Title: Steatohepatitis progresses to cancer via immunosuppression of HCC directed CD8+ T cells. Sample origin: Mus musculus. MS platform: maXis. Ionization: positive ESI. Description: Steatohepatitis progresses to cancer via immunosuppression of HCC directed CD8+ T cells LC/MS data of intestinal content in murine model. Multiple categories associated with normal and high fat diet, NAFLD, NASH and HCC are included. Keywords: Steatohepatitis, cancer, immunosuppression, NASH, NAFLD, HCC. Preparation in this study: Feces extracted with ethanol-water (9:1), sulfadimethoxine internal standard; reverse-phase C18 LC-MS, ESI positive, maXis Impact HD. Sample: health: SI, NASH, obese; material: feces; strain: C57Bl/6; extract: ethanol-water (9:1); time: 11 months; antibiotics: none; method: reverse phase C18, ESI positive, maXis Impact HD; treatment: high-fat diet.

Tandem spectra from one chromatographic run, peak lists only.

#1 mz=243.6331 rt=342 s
mz: 175.0271 | rel: 7; mz: 205.1073 | rel: 6; mz: 211.0627 | rel: 6; mz: 214.1020 | rel: 7; mz: 223.1209 | rel: 31; mz: 224.1278 | rel: 18; mz: 232.1213 | rel: 29; mz: 233.1295 | rel: 12; mz: 234.1414 | rel: 6; mz: 241.1295 | rel: 100

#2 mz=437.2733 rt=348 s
mz: 93.0691 | rel: 12; mz: 355.2635 | rel: 100; mz: 356.2630 | rel: 23; mz: 373.2744 | rel: 11; mz: 400.7371 | rel: 9; mz: 401.2362 | rel: 10; mz: 409.1813 | rel: 21; mz: 410.1901 | rel: 12; mz: 410.2606 | rel: 9; mz: 427.1902 | rel: 17

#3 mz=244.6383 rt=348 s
mz: 141.0916 | rel: 7; mz: 157.1025 | rel: 12; mz: 176.0791 | rel: 12; mz: 186.1034 | rel: 8; mz: 197.1449 | rel: 6; mz: 206.1216 | rel: 14; mz: 224.1250 | rel: 49; mz: 233.1329 | rel: 47; mz: 235.1315 | rel: 13; mz: 242.1364 | rel: 100

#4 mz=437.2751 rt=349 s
mz: 243.1778 | rel: 13; mz: 254.2056 | rel: 15; mz: 355.2597 | rel: 100; mz: 356.2648 | rel: 34; mz: 407.1630 | rel: 20; mz: 409.1811 | rel: 33; mz: 410.2594 | rel: 12; mz: 427.1942 | rel: 25; mz: 428.7737 | rel: 13; mz: 437.2736 | rel: 24

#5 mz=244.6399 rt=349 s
mz: 131.0854 | rel: 6; mz: 145.1029 | rel: 10; mz: 191.1034 | rel: 7; mz: 196.0938 | rel: 8; mz: 206.1155 | rel: 12; mz: 215.1197 | rel: 9; mz: 224.1296 | rel: 31; mz: 233.1316 | rel: 85; mz: 242.1368 | rel: 100; mz: 243.1358 | rel: 10

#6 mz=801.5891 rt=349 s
mz: 337.2546 | rel: 5; mz: 355.2644 | rel: 100; mz: 356.2682 | rel: 24; mz: 373.2752 | rel: 67; mz: 374.2806 | rel: 15; mz: 375.2836 | rel: 5; mz: 391.2852 | rel: 9; mz: 799.5795 | rel: 8

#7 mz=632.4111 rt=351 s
mz: 355.2630 | rel: 100; mz: 356.2663 | rel: 28; mz: 373.2755 | rel: 39; mz: 411.2213 | rel: 19; mz: 429.2320 | rel: 18; mz: 447.2422 | rel: 32; mz: 465.2531 | rel: 51; mz: 466.2540 | rel: 18; mz: 623.4081 | rel: 22; mz: 632.4120 | rel: 93

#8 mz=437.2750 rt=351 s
mz: 147.1164 | rel: 14; mz: 355.2640 | rel: 100; mz: 356.2693 | rel: 29; mz: 373.2742 | rel: 16; mz: 400.2294 | rel: 15; mz: 400.7206 | rel: 12; mz: 407.1667 | rel: 13; mz: 409.1795 | rel: 15; mz: 425.1779 | rel: 14; mz: 427.1943 | rel: 29

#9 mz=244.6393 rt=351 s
mz: 159.1143 | rel: 9; mz: 160.1257 | rel: 9; mz: 179.0850 | rel: 9; mz: 185.0951 | rel: 9; mz: 203.1008 | rel: 12; mz: 215.1214 | rel: 19; mz: 224.1262 | rel: 66; mz: 233.1325 | rel: 96; mz: 242.1364 | rel: 100; mz: 243.1366 | rel: 14

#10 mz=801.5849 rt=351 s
mz: 213.1651 | rel: 5; mz: 245.1550 | rel: 6; mz: 355.2635 | rel: 100; mz: 356.2673 | rel: 25; mz: 373.2734 | rel: 68; mz: 374.2775 | rel: 22; mz: 391.2859 | rel: 8; mz: 799.5704 | rel: 4

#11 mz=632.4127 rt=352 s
mz: 355.2644 | rel: 100; mz: 356.2686 | rel: 28; mz: 373.2767 | rel: 34; mz: 429.2328 | rel: 18; mz: 447.2445 | rel: 30; mz: 465.2522 | rel: 62; mz: 466.2546 | rel: 16; mz: 483.2621 | rel: 15; mz: 623.9130 | rel: 15; mz: 632.4119 | rel: 46

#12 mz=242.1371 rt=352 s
mz: 93.0698 | rel: 10; mz: 179.0829 | rel: 9; mz: 183.0867 | rel: 11; mz: 187.0210 | rel: 10; mz: 192.0997 | rel: 7; mz: 215.1199 | rel: 27; mz: 219.0618 | rel: 7; mz: 224.1275 | rel: 96; mz: 233.1330 | rel: 100; mz: 242.1378 | rel: 89

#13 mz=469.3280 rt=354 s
mz: 355.2638 | rel: 100; mz: 356.2674 | rel: 30; mz: 373.2748 | rel: 57; mz: 374.2747 | rel: 20; mz: 413.3019 | rel: 33; mz: 414.3069 | rel: 20; mz: 431.2761 | rel: 68; mz: 431.3150 | rel: 26; mz: 432.2800 | rel: 20; mz: 465.2502 | rel: 26

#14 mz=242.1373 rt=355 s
mz: 165.0967 | rel: 6; mz: 176.0761 | rel: 12; mz: 183.0779 | rel: 8; mz: 206.1178 | rel: 7; mz: 210.1128 | rel: 7; mz: 215.1225 | rel: 14; mz: 224.1258 | rel: 81; mz: 231.1095 | rel: 6; mz: 233.1318 | rel: 78; mz: 242.1366 | rel: 100

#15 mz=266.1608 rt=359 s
mz: 185.0496 | rel: 17; mz: 191.1042 | rel: 20; mz: 215.1217 | rel: 35; mz: 223.9536 | rel: 18; mz: 224.1263 | rel: 71; mz: 233.0933 | rel: 17; mz: 233.1377 | rel: 100; mz: 234.1153 | rel: 17; mz: 242.1395 | rel: 41; mz: 247.2143 | rel: 25

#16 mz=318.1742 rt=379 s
mz: 105.0686 | rel: 73; mz: 119.0853 | rel: 65; mz: 166.0886 | rel: 100; mz: 188.1481 | rel: 73; mz: 215.1344 | rel: 72; mz: 222.0461 | rel: 64; mz: 307.1666 | rel: 100; mz: 307.6748 | rel: 74; mz: 315.6654 | rel: 85; mz: 316.2775 | rel: 69

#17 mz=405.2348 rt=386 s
mz: 95.0847 | rel: 26; mz: 107.0856 | rel: 24; mz: 135.1197 | rel: 28; mz: 277.2192 | rel: 45; mz: 309.2600 | rel: 28; mz: 355.2606 | rel: 34; mz: 359.1912 | rel: 100; mz: 373.2772 | rel: 54; mz: 377.1995 | rel: 40; mz: 391.2869 | rel: 47

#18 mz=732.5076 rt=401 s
mz: 282.2829 | rel: 5; mz: 300.2925 | rel: 11; mz: 318.3031 | rel: 100; mz: 319.3072 | rel: 14; mz: 340.2842 | rel: 7

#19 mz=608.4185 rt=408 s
mz: 357.2782 | rel: 100; mz: 358.2860 | rel: 24; mz: 395.2336 | rel: 8; mz: 413.2331 | rel: 13; mz: 431.2489 | rel: 13; mz: 432.2537 | rel: 9; mz: 449.2611 | rel: 46; mz: 450.2589 | rel: 10; mz: 467.2706 | rel: 12; mz: 468.2639 | rel: 7

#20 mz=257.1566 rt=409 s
mz: 109.1027 | rel: 12; mz: 119.0866 | rel: 11; mz: 170.0797 | rel: 16; mz: 177.0902 | rel: 12; mz: 184.0970 | rel: 15; mz: 216.1290 | rel: 19; mz: 225.1344 | rel: 100; mz: 234.1425 | rel: 42; mz: 243.1472 | rel: 20; mz: 246.1522 | rel: 32

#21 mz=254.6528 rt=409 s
mz: 81.0683 | rel: 8; mz: 83.0836 | rel: 8; mz: 135.1147 | rel: 8; mz: 184.0939 | rel: 14; mz: 193.1007 | rel: 10; mz: 197.1050 | rel: 10; mz: 216.1310 | rel: 23; mz: 225.1362 | rel: 100; mz: 234.1389 | rel: 49; mz: 243.1441 | rel: 22

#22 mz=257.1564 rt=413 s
mz: 105.0706 | rel: 15; mz: 121.1015 | rel: 12; mz: 177.0899 | rel: 23; mz: 216.1290 | rel: 15; mz: 225.1370 | rel: 81; mz: 234.1401 | rel: 100; mz: 237.1436 | rel: 58; mz: 243.1441 | rel: 27; mz: 246.1515 | rel: 66; mz: 255.1525 | rel: 22

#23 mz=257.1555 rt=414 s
mz: 170.0799 | rel: 21; mz: 177.0857 | rel: 11; mz: 207.1286 | rel: 11; mz: 216.1294 | rel: 11; mz: 225.1346 | rel: 91; mz: 234.1393 | rel: 100; mz: 237.1438 | rel: 12; mz: 243.1444 | rel: 16; mz: 246.1497 | rel: 48; mz: 255.1580 | rel: 27

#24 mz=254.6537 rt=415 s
mz: 129.1587 | rel: 12; mz: 133.1032 | rel: 11; mz: 177.0846 | rel: 14; mz: 184.1011 | rel: 17; mz: 207.1211 | rel: 13; mz: 217.0721 | rel: 11; mz: 225.1354 | rel: 89; mz: 234.1394 | rel: 100; mz: 235.1247 | rel: 11; mz: 243.1444 | rel: 23

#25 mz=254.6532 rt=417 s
mz: 81.0692 | rel: 19; mz: 135.1200 | rel: 8; mz: 197.1021 | rel: 9; mz: 207.1223 | rel: 12; mz: 216.1291 | rel: 23; mz: 217.9482 | rel: 9; mz: 225.1346 | rel: 93; mz: 233.1272 | rel: 16; mz: 234.1399 | rel: 100; mz: 243.1433 | rel: 49

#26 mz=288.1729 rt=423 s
mz: 93.0699 | rel: 43; mz: 139.0040 | rel: 36; mz: 241.1061 | rel: 62; mz: 254.9952 | rel: 43; mz: 265.1694 | rel: 42; mz: 273.1365 | rel: 47; mz: 276.1486 | rel: 100; mz: 277.1661 | rel: 36; mz: 278.0567 | rel: 38; mz: 286.3133 | rel: 47

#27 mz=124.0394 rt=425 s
mz: 84.9585 | rel: 4; mz: 124.0396 | rel: 100

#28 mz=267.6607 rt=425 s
mz: 118.9251 | rel: 33; mz: 149.0111 | rel: 42; mz: 180.9530 | rel: 29; mz: 184.0771 | rel: 76; mz: 217.0465 | rel: 36; mz: 247.1568 | rel: 51; mz: 251.1957 | rel: 47; mz: 255.1542 | rel: 38; mz: 256.1577 | rel: 100; mz: 262.0252 | rel: 30

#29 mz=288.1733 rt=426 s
mz: 136.9322 | rel: 53; mz: 176.0994 | rel: 47; mz: 184.0716 | rel: 45; mz: 214.1027 | rel: 44; mz: 225.9929 | rel: 52; mz: 238.1450 | rel: 66; mz: 243.1392 | rel: 44; mz: 246.9922 | rel: 53; mz: 267.1402 | rel: 44; mz: 276.1465 | rel: 100

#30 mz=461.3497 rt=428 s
mz: 116.0735 | rel: 3; mz: 158.0939 | rel: 7; mz: 175.1199 | rel: 3; mz: 176.1265 | rel: 1; mz: 343.2413 | rel: 1; mz: 401.3072 | rel: 3; mz: 442.2737 | rel: 2; mz: 458.3430 | rel: 2; mz: 459.3058 | rel: 21; mz: 461.3503 | rel: 100

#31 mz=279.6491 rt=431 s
mz: 86.0946 | rel: 30; mz: 104.1085 | rel: 12; mz: 112.9907 | rel: 14; mz: 124.9997 | rel: 31; mz: 136.9345 | rel: 21; mz: 180.9581 | rel: 16; mz: 181.0282 | rel: 21; mz: 184.0753 | rel: 100; mz: 216.9808 | rel: 12; mz: 240.1026 | rel: 99

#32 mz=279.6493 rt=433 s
mz: 104.1074 | rel: 18; mz: 124.9976 | rel: 16; mz: 136.9322 | rel: 18; mz: 139.0316 | rel: 13; mz: 150.0355 | rel: 12; mz: 154.9455 | rel: 21; mz: 180.9594 | rel: 17; mz: 184.0751 | rel: 100; mz: 240.1036 | rel: 86; mz: 256.1545 | rel: 17

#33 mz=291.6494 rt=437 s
mz: 104.1066 | rel: 32; mz: 124.9998 | rel: 52; mz: 149.0107 | rel: 21; mz: 162.9465 | rel: 30; mz: 167.0482 | rel: 32; mz: 178.0291 | rel: 19; mz: 184.0759 | rel: 100; mz: 210.9653 | rel: 20; mz: 216.9811 | rel: 25; mz: 240.1021 | rel: 46

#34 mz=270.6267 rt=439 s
mz: 81.0676 | rel: 41; mz: 118.9227 | rel: 27; mz: 136.9336 | rel: 78; mz: 154.9070 | rel: 28; mz: 154.9430 | rel: 100; mz: 172.9560 | rel: 94; mz: 181.0285 | rel: 36; mz: 190.9715 | rel: 37; mz: 210.9707 | rel: 58; mz: 228.9804 | rel: 39

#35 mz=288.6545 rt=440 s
mz: 86.0947 | rel: 19; mz: 104.1075 | rel: 52; mz: 118.9188 | rel: 25; mz: 184.0767 | rel: 100; mz: 198.9715 | rel: 24; mz: 214.9434 | rel: 50; mz: 216.9809 | rel: 34; mz: 240.0984 | rel: 68; mz: 256.0055 | rel: 50; mz: 279.1370 | rel: 20

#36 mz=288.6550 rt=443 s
mz: 104.1054 | rel: 41; mz: 118.9212 | rel: 35; mz: 154.9438 | rel: 23; mz: 162.9505 | rel: 19; mz: 172.9539 | rel: 26; mz: 180.9564 | rel: 18; mz: 184.0741 | rel: 100; mz: 210.9657 | rel: 27; mz: 240.1015 | rel: 41; mz: 256.0037 | rel: 44

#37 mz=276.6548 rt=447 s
mz: 104.1097 | rel: 37; mz: 131.0048 | rel: 39; mz: 150.0349 | rel: 42; mz: 154.9395 | rel: 100; mz: 172.9525 | rel: 71; mz: 184.0661 | rel: 54; mz: 190.9735 | rel: 39; mz: 198.9709 | rel: 73; mz: 240.0998 | rel: 65; mz: 250.1064 | rel: 38

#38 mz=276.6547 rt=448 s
mz: 104.1085 | rel: 28; mz: 112.9971 | rel: 17; mz: 125.0004 | rel: 16; mz: 180.9573 | rel: 25; mz: 184.0740 | rel: 100; mz: 213.1240 | rel: 12; mz: 221.1551 | rel: 14; mz: 244.1216 | rel: 13; mz: 259.1229 | rel: 16; mz: 269.9901 | rel: 13

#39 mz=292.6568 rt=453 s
mz: 81.0676 | rel: 29; mz: 124.9987 | rel: 24; mz: 136.9319 | rel: 26; mz: 154.9442 | rel: 28; mz: 155.8564 | rel: 28; mz: 172.9513 | rel: 36; mz: 184.0744 | rel: 100; mz: 224.1078 | rel: 24; mz: 240.1014 | rel: 49; mz: 255.9975 | rel: 23

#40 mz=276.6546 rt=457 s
mz: 136.9321 | rel: 40; mz: 141.9215 | rel: 62; mz: 154.9451 | rel: 82; mz: 158.0404 | rel: 98; mz: 184.0760 | rel: 100; mz: 192.0578 | rel: 70; mz: 214.9365 | rel: 58; mz: 216.9644 | rel: 75; mz: 218.8637 | rel: 53; mz: 236.9843 | rel: 73

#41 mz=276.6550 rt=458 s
mz: 104.1072 | rel: 86; mz: 139.0356 | rel: 58; mz: 158.0411 | rel: 54; mz: 158.2032 | rel: 72; mz: 184.0726 | rel: 89; mz: 198.9660 | rel: 65; mz: 228.9723 | rel: 56; mz: 239.2445 | rel: 61; mz: 266.8654 | rel: 72; mz: 268.1475 | rel: 100

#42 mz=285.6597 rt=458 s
mz: 104.1076 | rel: 32; mz: 112.9925 | rel: 38; mz: 154.9460 | rel: 37; mz: 167.0461 | rel: 50; mz: 184.0759 | rel: 100; mz: 198.9702 | rel: 20; mz: 210.9653 | rel: 27; mz: 240.0991 | rel: 19; mz: 258.0482 | rel: 32; mz: 277.1569 | rel: 62

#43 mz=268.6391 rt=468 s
mz: 112.9913 | rel: 31; mz: 131.0030 | rel: 38; mz: 162.9484 | rel: 54; mz: 172.9501 | rel: 40; mz: 184.0745 | rel: 100; mz: 185.0799 | rel: 34; mz: 192.9559 | rel: 43; mz: 198.9713 | rel: 43; mz: 203.0378 | rel: 37; mz: 228.9819 | rel: 94

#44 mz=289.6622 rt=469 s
mz: 131.0020 | rel: 39; mz: 136.9305 | rel: 43; mz: 184.0715 | rel: 49; mz: 208.0639 | rel: 40; mz: 210.9728 | rel: 38; mz: 237.9965 | rel: 34; mz: 240.0988 | rel: 100; mz: 256.0161 | rel: 58; mz: 277.1629 | rel: 55; mz: 281.1419 | rel: 31

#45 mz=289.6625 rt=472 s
mz: 86.0951 | rel: 25; mz: 184.0761 | rel: 46; mz: 188.9200 | rel: 23; mz: 198.9727 | rel: 23; mz: 214.9370 | rel: 20; mz: 240.1002 | rel: 100; mz: 244.9544 | rel: 23; mz: 256.0062 | rel: 85; mz: 277.1546 | rel: 35; mz: 281.1559 | rel: 22

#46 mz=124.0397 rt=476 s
mz: 78.0353 | rel: 4; mz: 124.0394 | rel: 100

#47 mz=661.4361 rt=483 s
mz: 155.0124 | rel: 6; mz: 229.0568 | rel: 4; mz: 229.1561 | rel: 100; mz: 230.1556 | rel: 12; mz: 337.2767 | rel: 14; mz: 339.2844 | rel: 18; mz: 389.1803 | rel: 4; mz: 486.3260 | rel: 5; mz: 505.3294 | rel: 5; mz: 661.4288 | rel: 25

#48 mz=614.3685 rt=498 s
mz: 122.0600 | rel: 13; mz: 140.0701 | rel: 8; mz: 158.0832 | rel: 12; mz: 176.0945 | rel: 29; mz: 220.0391 | rel: 8; mz: 341.3046 | rel: 75; mz: 342.3067 | rel: 19; mz: 560.3381 | rel: 44; mz: 561.3320 | rel: 10; mz: 614.3646 | rel: 100

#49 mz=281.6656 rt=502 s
mz: 88.0386 | rel: 100; mz: 125.0008 | rel: 33; mz: 136.9323 | rel: 58; mz: 154.9445 | rel: 74; mz: 172.9556 | rel: 71; mz: 184.0739 | rel: 36; mz: 190.9639 | rel: 46; mz: 210.9709 | rel: 80; mz: 228.9822 | rel: 61; mz: 246.9969 | rel: 28

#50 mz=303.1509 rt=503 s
mz: 88.0370 | rel: 44; mz: 136.9319 | rel: 60; mz: 154.9426 | rel: 100; mz: 172.9543 | rel: 75; mz: 184.0749 | rel: 32; mz: 210.9715 | rel: 32; mz: 228.9841 | rel: 42; mz: 240.0998 | rel: 35; mz: 292.1493 | rel: 30; mz: 299.6762 | rel: 29

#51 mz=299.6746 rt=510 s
mz: 104.1093 | rel: 15; mz: 136.9322 | rel: 18; mz: 172.9516 | rel: 25; mz: 184.0766 | rel: 46; mz: 216.9823 | rel: 15; mz: 228.9811 | rel: 25; mz: 244.0301 | rel: 18; mz: 246.9858 | rel: 15; mz: 291.1714 | rel: 38; mz: 299.6741 | rel: 100

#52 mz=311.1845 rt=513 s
mz: 180.9612 | rel: 66; mz: 184.0790 | rel: 40; mz: 228.9811 | rel: 44; mz: 256.0054 | rel: 73; mz: 271.9828 | rel: 75; mz: 291.1706 | rel: 93; mz: 299.6707 | rel: 100; mz: 300.1899 | rel: 43; mz: 307.6679 | rel: 53; mz: 308.1637 | rel: 90

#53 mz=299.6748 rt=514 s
mz: 104.1082 | rel: 34; mz: 149.0104 | rel: 13; mz: 172.9518 | rel: 15; mz: 184.0748 | rel: 26; mz: 216.9737 | rel: 17; mz: 270.1474 | rel: 15; mz: 279.1593 | rel: 13; mz: 290.8754 | rel: 15; mz: 291.1690 | rel: 80; mz: 299.6762 | rel: 100

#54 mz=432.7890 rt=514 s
mz: 112.9929 | rel: 11; mz: 166.0532 | rel: 12; mz: 184.0737 | rel: 10; mz: 228.9822 | rel: 7; mz: 299.6739 | rel: 21; mz: 303.1909 | rel: 10; mz: 366.3000 | rel: 14; mz: 367.3055 | rel: 8; mz: 430.3011 | rel: 15; mz: 432.7881 | rel: 100

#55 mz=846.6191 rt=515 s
mz: 104.1067 | rel: 6; mz: 487.2813 | rel: 22; mz: 488.2821 | rel: 5; mz: 546.3537 | rel: 100; mz: 547.3579 | rel: 27; mz: 548.3625 | rel: 5

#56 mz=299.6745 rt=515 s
mz: 118.9205 | rel: 32; mz: 136.9332 | rel: 21; mz: 154.9435 | rel: 50; mz: 167.0470 | rel: 30; mz: 172.9519 | rel: 36; mz: 184.0731 | rel: 25; mz: 190.9638 | rel: 43; mz: 240.1001 | rel: 21; mz: 291.1723 | rel: 56; mz: 299.6735 | rel: 100

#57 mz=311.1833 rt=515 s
mz: 95.0851 | rel: 40; mz: 133.9445 | rel: 52; mz: 184.0759 | rel: 61; mz: 237.9959 | rel: 35; mz: 244.9663 | rel: 37; mz: 274.0177 | rel: 34; mz: 291.1692 | rel: 100; mz: 299.6837 | rel: 35; mz: 300.1788 | rel: 39; mz: 308.1536 | rel: 52

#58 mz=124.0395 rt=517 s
mz: 97.0755 | rel: 5; mz: 124.0394 | rel: 100

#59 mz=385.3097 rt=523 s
mz: 121.1014 | rel: 12; mz: 137.0947 | rel: 10; mz: 163.1762 | rel: 9; mz: 201.1628 | rel: 14; mz: 229.1973 | rel: 8; mz: 257.2351 | rel: 9; mz: 292.2447 | rel: 9; mz: 375.7690 | rel: 10; mz: 383.1793 | rel: 9; mz: 385.3063 | rel: 100

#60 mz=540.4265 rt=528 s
mz: 104.1069 | rel: 7; mz: 123.1172 | rel: 11; mz: 124.9995 | rel: 7; mz: 184.0746 | rel: 47; mz: 283.2654 | rel: 24; mz: 284.2650 | rel: 6; mz: 340.3240 | rel: 64; mz: 341.3280 | rel: 19; mz: 538.3890 | rel: 60; mz: 540.4266 | rel: 100

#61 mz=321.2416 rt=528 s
mz: 105.0669 | rel: 8; mz: 121.1040 | rel: 10; mz: 151.0782 | rel: 8; mz: 153.1293 | rel: 8; mz: 167.0282 | rel: 12; mz: 240.1050 | rel: 12; mz: 256.9100 | rel: 8; mz: 278.2032 | rel: 10; mz: 282.1289 | rel: 11; mz: 321.2377 | rel: 100

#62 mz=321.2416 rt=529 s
mz: 93.0706 | rel: 6; mz: 136.0948 | rel: 8; mz: 141.0817 | rel: 6; mz: 165.1287 | rel: 6; mz: 184.0754 | rel: 9; mz: 282.2019 | rel: 7; mz: 298.6918 | rel: 6; mz: 301.1819 | rel: 7; mz: 319.2213 | rel: 8; mz: 321.2429 | rel: 100

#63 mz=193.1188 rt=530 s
mz: 95.0859 | rel: 34; mz: 97.1051 | rel: 39; mz: 131.0009 | rel: 42; mz: 135.0443 | rel: 100; mz: 136.0473 | rel: 40; mz: 149.0130 | rel: 37; mz: 149.1105 | rel: 40; mz: 150.9952 | rel: 33; mz: 152.0830 | rel: 30; mz: 170.0132 | rel: 33

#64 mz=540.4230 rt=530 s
mz: 104.1080 | rel: 13; mz: 123.1160 | rel: 5; mz: 184.0754 | rel: 69; mz: 283.2642 | rel: 25; mz: 340.3226 | rel: 38; mz: 341.3291 | rel: 13; mz: 355.3213 | rel: 5; mz: 520.3799 | rel: 6; mz: 538.3895 | rel: 72; mz: 540.4274 | rel: 100

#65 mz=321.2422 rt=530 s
mz: 172.9441 | rel: 12; mz: 179.1466 | rel: 11; mz: 180.9557 | rel: 6; mz: 235.1674 | rel: 8; mz: 242.1452 | rel: 7; mz: 287.1892 | rel: 7; mz: 291.1687 | rel: 7; mz: 302.1823 | rel: 8; mz: 309.1864 | rel: 7; mz: 321.2438 | rel: 100

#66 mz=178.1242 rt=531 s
mz: 91.0544 | rel: 10; mz: 119.0541 | rel: 27; mz: 125.9629 | rel: 9; mz: 132.1039 | rel: 6; mz: 137.0943 | rel: 4; mz: 150.0742 | rel: 6; mz: 178.1256 | rel: 100

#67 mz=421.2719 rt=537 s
mz: 108.9881 | rel: 10; mz: 155.0084 | rel: 33; mz: 156.0185 | rel: 22; mz: 173.0191 | rel: 19; mz: 179.1804 | rel: 10; mz: 183.0418 | rel: 100; mz: 185.0492 | rel: 24; mz: 277.1520 | rel: 12; mz: 386.3261 | rel: 11; mz: 419.2686 | rel: 20

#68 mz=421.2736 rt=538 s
mz: 98.9836 | rel: 10; mz: 123.1166 | rel: 7; mz: 155.0110 | rel: 39; mz: 175.1138 | rel: 8; mz: 183.0437 | rel: 100; mz: 292.1341 | rel: 8; mz: 351.2547 | rel: 7; mz: 411.2054 | rel: 7; mz: 419.2597 | rel: 7; mz: 419.3341 | rel: 8

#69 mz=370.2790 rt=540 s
mz: 99.0280 | rel: 7; mz: 149.1362 | rel: 8; mz: 161.1354 | rel: 7; mz: 215.1709 | rel: 9; mz: 263.2469 | rel: 10; mz: 309.2805 | rel: 12; mz: 324.2792 | rel: 8; mz: 367.1967 | rel: 8; mz: 368.2960 | rel: 11; mz: 370.2740 | rel: 100

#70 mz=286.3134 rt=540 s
mz: 83.0843 | rel: 18; mz: 109.0976 | rel: 14; mz: 118.9285 | rel: 18; mz: 184.0647 | rel: 11; mz: 186.9554 | rel: 10; mz: 200.9865 | rel: 11; mz: 257.1281 | rel: 15; mz: 257.2165 | rel: 10; mz: 284.3336 | rel: 44; mz: 286.3127 | rel: 100

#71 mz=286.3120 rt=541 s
mz: 79.0548 | rel: 15; mz: 85.1008 | rel: 10; mz: 125.0011 | rel: 12; mz: 131.0060 | rel: 13; mz: 136.9353 | rel: 10; mz: 146.1013 | rel: 10; mz: 171.1989 | rel: 11; mz: 214.9371 | rel: 11; mz: 284.3310 | rel: 23; mz: 286.3125 | rel: 100

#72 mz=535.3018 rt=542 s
mz: 104.1076 | rel: 31; mz: 124.9996 | rel: 5; mz: 184.0749 | rel: 100; mz: 195.0055 | rel: 12; mz: 341.3073 | rel: 13; mz: 355.3170 | rel: 5; mz: 520.3753 | rel: 13; mz: 532.3236 | rel: 7; mz: 532.3942 | rel: 11; mz: 535.3005 | rel: 61

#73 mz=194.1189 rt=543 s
mz: 89.0594 | rel: 5; mz: 120.0547 | rel: 8; mz: 135.0439 | rel: 18; mz: 136.0794 | rel: 6; mz: 194.1215 | rel: 100

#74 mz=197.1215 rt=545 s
mz: 95.0857 | rel: 20; mz: 109.1001 | rel: 18; mz: 123.1192 | rel: 14; mz: 131.0011 | rel: 44; mz: 147.1144 | rel: 9; mz: 149.0148 | rel: 100; mz: 153.0044 | rel: 10; mz: 167.0230 | rel: 42; mz: 185.0329 | rel: 12; mz: 197.1202 | rel: 52

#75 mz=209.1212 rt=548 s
mz: 79.0526 | rel: 21; mz: 93.0750 | rel: 10; mz: 131.0052 | rel: 21; mz: 143.9956 | rel: 16; mz: 149.0124 | rel: 40; mz: 150.0184 | rel: 11; mz: 150.0660 | rel: 16; mz: 168.0789 | rel: 12; mz: 181.1120 | rel: 29; mz: 209.1244 | rel: 100

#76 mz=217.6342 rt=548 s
mz: 81.0684 | rel: 15; mz: 95.0839 | rel: 12; mz: 96.0860 | rel: 13; mz: 119.0031 | rel: 14; mz: 121.1002 | rel: 16; mz: 131.0021 | rel: 56; mz: 133.1034 | rel: 12; mz: 149.0140 | rel: 54; mz: 197.1212 | rel: 44; mz: 206.1253 | rel: 100

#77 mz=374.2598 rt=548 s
mz: 121.0981 | rel: 10; mz: 149.0113 | rel: 14; mz: 167.0239 | rel: 17; mz: 245.2244 | rel: 12; mz: 263.2379 | rel: 21; mz: 264.2438 | rel: 16; mz: 337.2029 | rel: 29; mz: 337.2681 | rel: 18; mz: 355.2612 | rel: 23; mz: 374.2641 | rel: 100

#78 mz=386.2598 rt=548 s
mz: 131.0012 | rel: 12; mz: 149.0136 | rel: 13; mz: 172.1041 | rel: 7; mz: 181.1040 | rel: 17; mz: 209.1192 | rel: 19; mz: 337.2098 | rel: 8; mz: 343.1974 | rel: 19; mz: 344.1980 | rel: 7; mz: 361.2049 | rel: 10; mz: 386.2592 | rel: 100

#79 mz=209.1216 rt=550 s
mz: 95.0869 | rel: 4; mz: 149.0131 | rel: 29; mz: 150.0683 | rel: 10; mz: 163.0978 | rel: 8; mz: 167.0228 | rel: 13; mz: 172.1039 | rel: 4; mz: 181.1093 | rel: 21; mz: 192.1841 | rel: 5; mz: 203.1779 | rel: 6; mz: 209.1222 | rel: 100

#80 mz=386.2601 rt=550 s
mz: 131.0010 | rel: 5; mz: 149.0131 | rel: 16; mz: 167.0271 | rel: 5; mz: 209.1194 | rel: 12; mz: 337.2095 | rel: 11; mz: 338.2053 | rel: 5; mz: 343.1960 | rel: 14; mz: 344.1961 | rel: 5; mz: 361.2058 | rel: 7; mz: 386.2613 | rel: 100

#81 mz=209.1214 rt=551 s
mz: 81.0694 | rel: 21; mz: 93.0691 | rel: 18; mz: 131.0011 | rel: 35; mz: 131.0864 | rel: 20; mz: 135.1133 | rel: 14; mz: 149.0131 | rel: 22; mz: 150.0634 | rel: 14; mz: 167.0261 | rel: 29; mz: 181.1040 | rel: 23; mz: 209.1205 | rel: 100

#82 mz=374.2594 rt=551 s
mz: 131.0021 | rel: 9; mz: 149.0120 | rel: 12; mz: 206.1259 | rel: 10; mz: 245.2274 | rel: 10; mz: 263.2369 | rel: 34; mz: 264.2415 | rel: 8; mz: 337.2058 | rel: 39; mz: 337.2766 | rel: 12; mz: 338.2083 | rel: 8; mz: 374.2587 | rel: 100

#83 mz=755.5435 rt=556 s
mz: 377.2682 | rel: 34; mz: 378.2730 | rel: 6; mz: 386.2621 | rel: 7; mz: 386.7586 | rel: 6; mz: 398.2585 | rel: 8; mz: 398.7618 | rel: 4; mz: 401.2687 | rel: 100; mz: 402.2706 | rel: 22; mz: 563.4034 | rel: 5; mz: 575.4023 | rel: 5

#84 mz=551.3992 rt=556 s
mz: 131.0050 | rel: 6; mz: 184.0756 | rel: 28; mz: 206.1271 | rel: 8; mz: 337.2028 | rel: 22; mz: 338.2119 | rel: 11; mz: 355.2168 | rel: 10; mz: 374.2591 | rel: 100; mz: 374.7606 | rel: 71; mz: 548.3817 | rel: 8; mz: 551.3983 | rel: 20

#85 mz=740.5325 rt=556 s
mz: 209.1216 | rel: 16; mz: 337.2054 | rel: 23; mz: 374.2609 | rel: 30; mz: 374.7633 | rel: 30; mz: 386.2595 | rel: 100; mz: 386.7596 | rel: 30; mz: 551.4023 | rel: 15; mz: 563.3984 | rel: 45; mz: 563.9033 | rel: 53; mz: 564.4023 | rel: 22

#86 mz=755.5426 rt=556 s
mz: 377.2676 | rel: 35; mz: 378.2709 | rel: 6; mz: 386.2592 | rel: 6; mz: 398.2563 | rel: 6; mz: 401.2686 | rel: 100; mz: 402.2708 | rel: 24; mz: 575.3972 | rel: 5

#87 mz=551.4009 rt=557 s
mz: 131.0033 | rel: 13; mz: 184.0755 | rel: 25; mz: 197.1209 | rel: 14; mz: 319.1971 | rel: 13; mz: 337.2076 | rel: 26; mz: 338.2094 | rel: 7; mz: 374.2590 | rel: 100; mz: 374.7629 | rel: 28; mz: 375.2644 | rel: 8; mz: 551.3942 | rel: 10

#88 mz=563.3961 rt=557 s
mz: 181.1031 | rel: 11; mz: 209.1205 | rel: 52; mz: 218.1353 | rel: 18; mz: 337.2090 | rel: 30; mz: 343.1882 | rel: 12; mz: 374.2540 | rel: 19; mz: 386.2598 | rel: 100; mz: 386.7602 | rel: 43; mz: 387.2667 | rel: 19; mz: 563.3998 | rel: 12

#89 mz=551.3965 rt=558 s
mz: 149.0150 | rel: 7; mz: 184.0737 | rel: 24; mz: 197.1251 | rel: 15; mz: 206.1266 | rel: 10; mz: 319.1961 | rel: 9; mz: 337.2063 | rel: 34; mz: 374.2609 | rel: 100; mz: 374.7622 | rel: 55; mz: 375.2613 | rel: 14; mz: 551.3967 | rel: 13

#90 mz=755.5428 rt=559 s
mz: 377.2686 | rel: 31; mz: 378.2689 | rel: 5; mz: 386.2621 | rel: 6; mz: 401.2690 | rel: 100; mz: 402.2733 | rel: 29

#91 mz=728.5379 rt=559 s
mz: 374.2614 | rel: 18; mz: 374.7634 | rel: 8; mz: 377.2675 | rel: 100; mz: 378.2713 | rel: 17; mz: 551.3981 | rel: 13; mz: 551.8992 | rel: 11

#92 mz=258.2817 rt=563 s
mz: 131.0037 | rel: 44; mz: 136.1214 | rel: 33; mz: 149.0111 | rel: 40; mz: 158.1173 | rel: 60; mz: 183.1038 | rel: 71; mz: 212.0993 | rel: 60; mz: 216.1372 | rel: 62; mz: 217.1411 | rel: 87; mz: 225.1261 | rel: 53; mz: 256.2743 | rel: 100

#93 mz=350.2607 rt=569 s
mz: 112.0263 | rel: 16; mz: 149.0159 | rel: 4; mz: 223.0515 | rel: 10; mz: 231.1439 | rel: 19; mz: 239.2389 | rel: 7; mz: 295.2043 | rel: 5; mz: 313.2026 | rel: 10; mz: 313.2786 | rel: 6; mz: 331.2165 | rel: 18; mz: 350.2593 | rel: 100

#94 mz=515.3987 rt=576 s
mz: 142.0267 | rel: 7; mz: 223.0494 | rel: 6; mz: 231.1465 | rel: 23; mz: 313.2088 | rel: 9; mz: 331.2166 | rel: 17; mz: 350.2600 | rel: 100; mz: 350.7626 | rel: 46; mz: 351.2643 | rel: 13; mz: 475.3136 | rel: 7; mz: 515.3983 | rel: 19

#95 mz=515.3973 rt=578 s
mz: 223.0507 | rel: 8; mz: 231.1456 | rel: 17; mz: 240.1488 | rel: 7; mz: 313.2074 | rel: 9; mz: 331.2180 | rel: 18; mz: 350.2594 | rel: 100; mz: 350.7626 | rel: 44; mz: 351.2659 | rel: 9; mz: 387.2449 | rel: 12; mz: 515.3987 | rel: 27

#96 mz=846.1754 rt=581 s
mz: 223.0499 | rel: 8; mz: 231.1456 | rel: 11; mz: 331.2143 | rel: 6; mz: 350.2610 | rel: 96; mz: 350.7620 | rel: 45; mz: 351.2645 | rel: 18; mz: 387.2442 | rel: 8; mz: 515.3970 | rel: 100; mz: 515.8990 | rel: 63; mz: 516.4023 | rel: 22

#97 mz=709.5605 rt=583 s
mz: 353.2678 | rel: 100; mz: 354.2707 | rel: 20; mz: 363.2658 | rel: 4; mz: 379.2833 | rel: 85; mz: 380.2873 | rel: 21

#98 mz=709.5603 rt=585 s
mz: 353.2679 | rel: 100; mz: 354.2711 | rel: 20; mz: 363.2680 | rel: 7; mz: 379.2830 | rel: 91; mz: 380.2870 | rel: 21; mz: 528.4022 | rel: 5; mz: 541.4126 | rel: 4; mz: 541.9149 | rel: 4

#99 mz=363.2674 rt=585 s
mz: 112.0302 | rel: 14; mz: 149.0121 | rel: 6; mz: 151.0969 | rel: 7; mz: 223.0513 | rel: 6; mz: 231.1451 | rel: 7; mz: 232.1470 | rel: 4; mz: 331.2158 | rel: 11; mz: 339.2189 | rel: 9; mz: 357.2286 | rel: 4; mz: 363.2676 | rel: 100

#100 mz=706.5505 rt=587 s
mz: 353.2678 | rel: 100; mz: 354.2715 | rel: 16; mz: 379.2837 | rel: 81; mz: 380.2854 | rel: 14
